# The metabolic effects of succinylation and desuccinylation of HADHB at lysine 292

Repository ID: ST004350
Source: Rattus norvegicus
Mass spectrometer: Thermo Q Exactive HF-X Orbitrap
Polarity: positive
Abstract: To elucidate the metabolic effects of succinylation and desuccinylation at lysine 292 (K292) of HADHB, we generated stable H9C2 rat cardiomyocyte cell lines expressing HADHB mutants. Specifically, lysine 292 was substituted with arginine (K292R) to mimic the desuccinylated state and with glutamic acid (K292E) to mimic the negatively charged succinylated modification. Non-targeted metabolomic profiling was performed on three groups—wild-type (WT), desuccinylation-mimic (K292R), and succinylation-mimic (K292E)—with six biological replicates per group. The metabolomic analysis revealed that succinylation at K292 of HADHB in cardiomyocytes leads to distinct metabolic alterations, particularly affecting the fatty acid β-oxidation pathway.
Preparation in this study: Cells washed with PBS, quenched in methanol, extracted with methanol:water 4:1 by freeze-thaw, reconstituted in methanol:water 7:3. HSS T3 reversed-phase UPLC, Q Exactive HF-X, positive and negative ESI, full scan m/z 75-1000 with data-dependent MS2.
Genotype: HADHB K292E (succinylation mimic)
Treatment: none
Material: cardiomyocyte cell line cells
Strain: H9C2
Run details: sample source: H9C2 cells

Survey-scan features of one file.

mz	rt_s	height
402.3537	404	1.7e7
101.0885	404	1.0e7
805.7170	405	3.2e7
100.8418	405	2.9e7
341.2680	405	1.6e7
400.3428	405	1.5e7
276.1589	405	3.1e7
338.1966	405	1.8e7
806.7105	405	1.3e7
928.8779	405	8.2e6
526.5274	406	2.4e8
525.5236	406	1.6e8
527.5340	406	1.5e8
524.5162	406	4.6e7
291.1956	406	1.9e7
523.5100	406	1.2e7
470.3663	406	1.1e7
426.3426	406	1.1e7
514.3940	406	8.1e6
454.2924	408	4.2e7
496.3413	408	2.7e8
321.1707	408	4.4e7
145.0649	408	3.2e7
332.3315	411	1.6e8
720.5420	411	1.2e7
702.5604	411	9.5e6
789.6230	411	8.5e6
719.5830	411	8.2e6
346.2214	412	8.8e6
235.1697	413	8.5e6
480.3061	414	3.4e7
522.3566	415	1.5e8
438.2988	416	5.9e7
704.5148	417	1.2e7
312.3253	417	1.1e7
391.2855	417	1.0e7
616.4644	417	5.1e7
660.4910	417	1.9e7
528.4123	418	3.9e8
572.4393	418	1.5e8
291.2521	418	5.0e7
308.2786	418	4.2e7
533.3636	418	2.7e7
511.3831	418	2.1e7
247.2269	418	1.2e7
577.3893	418	1.1e7
484.3829	419	9.3e8
423.3312	419	2.0e8
467.3581	419	7.1e7
352.3068	419	6.6e7
489.3414	419	6.4e7
335.2776	419	5.8e7
461.2887	419	3.6e7
505.3110	419	2.8e7
417.2604	419	1.6e7
468.3556	419	1.5e7
549.3375	419	1.5e7
110.0869	419	1.4e7
121.0928	419	8.6e6
440.3598	420	1.4e9
396.3315	420	7.8e8
379.3037	420	2.2e8
445.3117	420	1.3e8
401.2860	420	7.5e7
468.3921	420	1.6e7
110.0913	420	8.9e6
239.1488	420	7.8e6
424.3619	420	1.0e7
357.2608	420	8.0e6
279.1587	422	1.5e7
464.3149	422	9.0e6
149.0230	422	8.8e6
326.3773	423	3.4e8
338.3413	424	4.4e7
104.1075	426	1.3e8
146.1172	426	1.1e7
806.5764	428	1.0e7
674.5045	429	3.1e7
586.4532	430	5.3e7
630.4763	430	4.9e7
542.4231	431	3.1e7
498.4012	432	1.2e7
360.3612	432	2.4e7
732.5453	441	1.9e7
124.0869	441	1.1e7
688.5225	441	2.1e7
644.4966	442	2.5e7
600.4666	443	2.5e7
512.4149	444	4.0e7
556.4406	444	3.3e7
561.3981	444	8.2e6
468.3903	445	3.1e7
473.3427	445	1.2e7
517.3690	445	1.1e7
424.3618	445	8.7e6
746.5642	453	9.3e6
702.5320	453	1.2e7
658.5094	454	9.7e6
124.0869	456	8.4e6
124.0868	460	8.6e6
124.0868	474	9.3e6
124.0868	508	8.7e6
124.0873	518	2.0e8
83.0609	518	1.8e7
782.5713	524	8.1e7
754.5307	524	2.9e7
780.5522	524	2.3e7
756.5527	524	2.0e7
804.5489	524	1.8e7
832.5776	524	1.1e7
781.5508	524	1.0e7
104.9929	525	1.9e8
760.5900	525	7.1e7
146.0187	525	4.6e7
105.0426	525	4.3e7
808.5834	525	4.2e7
140.0680	525	2.5e7
725.5585	525	2.3e7
810.5995	525	2.1e7
278.9540	525	2.0e7
120.1020	525	1.8e7
806.5636	525	1.3e7
706.5328	525	1.1e7
181.0280	526	1.8e8
94.0458	526	1.4e8
703.5725	526	7.9e7
199.9989	526	4.7e7
732.5534	526	3.8e7
786.6058	526	3.4e7
140.0018	526	2.6e7
222.0552	526	2.6e7
165.0512	526	2.5e7
95.0445	526	2.0e7
94.5463	526	2.0e7
222.0056	526	1.9e7
413.2659	526	1.7e7
237.9780	526	1.1e7
391.2852	526	1.0e7
746.5612	526	1.0e7
524.3729	526	9.5e6
154.0051	526	9.0e6
111.0206	527	8.2e8
102.0345	527	4.5e8
112.0183	527	3.2e8
131.5338	527	2.2e8
111.5188	527	1.9e8
199.0013	527	1.6e8
122.5472	527	1.2e8
109.5218	527	1.0e8
132.5314	527	8.8e7
89.5071	527	8.6e7
139.9879	527	6.9e7
81.5212	527	6.5e7
139.0177	527	5.8e7
200.9960	527	5.7e7
156.9906	527	5.4e7
90.5075	527	4.9e7
113.0171	527	4.7e7
102.5360	527	4.1e7
90.5266	527	3.3e7
196.0040	527	3.0e7
758.5672	527	2.5e7
181.0157	527	2.5e7
132.0357	527	2.3e7
91.0064	527	2.3e7
734.5706	527	2.2e7
750.5459	527	2.1e7
158.9865	527	1.8e7
91.5051	527	1.8e7
724.5235	527	1.8e7
400.7640	527	1.8e7
89.0087	527	1.7e7
100.0116	527	1.7e7
399.7666	527	1.6e7
97.9919	527	1.5e7
114.0172	527	1.5e7
120.0256	527	1.5e7
133.5302	527	1.3e7
752.5609	527	1.3e7
326.3772	527	1.3e7
82.5377	527	1.2e7
123.0411	527	1.2e7
130.5332	527	1.1e7
98.0138	527	1.1e7
123.0489	527	1.1e7
104.0306	527	1.1e7
99.5126	527	1.1e7
153.9930	527	1.0e7
183.0105	527	1.0e7
118.0473	527	9.9e6
157.9883	527	9.4e6
238.0273	527	9.3e6
407.7564	527	9.2e6
478.3285	527	8.6e6
184.0729	527	8.0e6
133.0330	527	7.8e6
403.3604	527	6.7e7
705.5903	527	1.8e7
130.0502	527	1.3e7
731.6092	527	1.1e7
